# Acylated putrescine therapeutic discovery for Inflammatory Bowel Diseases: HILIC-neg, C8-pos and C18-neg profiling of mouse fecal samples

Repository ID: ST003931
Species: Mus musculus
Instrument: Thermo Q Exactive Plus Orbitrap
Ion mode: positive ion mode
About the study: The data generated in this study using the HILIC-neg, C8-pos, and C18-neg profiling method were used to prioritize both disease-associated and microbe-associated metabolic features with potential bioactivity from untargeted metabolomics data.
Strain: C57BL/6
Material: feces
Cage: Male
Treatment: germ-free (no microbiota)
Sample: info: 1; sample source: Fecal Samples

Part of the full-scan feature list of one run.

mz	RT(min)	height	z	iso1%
449.154	0.35	6.7e5	-	-
274.139	0.56	5.2e5	1	12
297.107	0.56	4.5e5	1	13
265.176	0.56	3.9e5	1	14
294.167	0.56	3.6e5	1	12
364.121	0.56	5.5e5	1	13
415.151	0.56	1.7e5	-	-
313.081	0.56	1.6e5	-	-
357.249	0.57	1.0e6	1	19
309.165	0.57	6.5e5	1	14
298.187	0.57	2.8e5	1	12
626.240	0.57	2.2e5	-	-
380.095	0.57	2.2e5	-	-
364.100	0.57	5.0e5	-	-
246.181	0.57	2.9e5	1	11
227.114	0.57	1.9e5	-	-
372.235	0.57	1.7e5	-	-
346.089	0.57	7.2e5	-	-
319.150	0.57	5.2e5	1	12
262.068	0.57	4.3e5	-	-
395.179	0.57	1.7e5	-	-
265.111	0.58	1.1e6	1	12
252.045	0.58	8.1e5	1	11
220.105	0.58	8.0e5	1	9
226.951	0.58	7.3e5	-	-
244.140	0.58	6.9e5	1	8
303.155	0.58	5.6e5	1	16
225.123	0.58	5.5e5	1	14
319.161	0.58	4.2e5	-	-
333.165	0.58	3.8e5	1	12
240.967	0.58	3.5e5	-	-
705.184	0.58	2.8e5	1	27
757.198	0.58	2.0e5	-	-
287.160	0.58	1.6e5	-	-
242.925	0.58	1.6e5	-	-
328.079	0.58	9.4e5	1	14
851.263	0.58	4.7e5	1	34
258.156	0.58	4.4e5	-	-
296.065	0.58	4.2e5	-	-
282.120	0.58	4.0e5	-	-
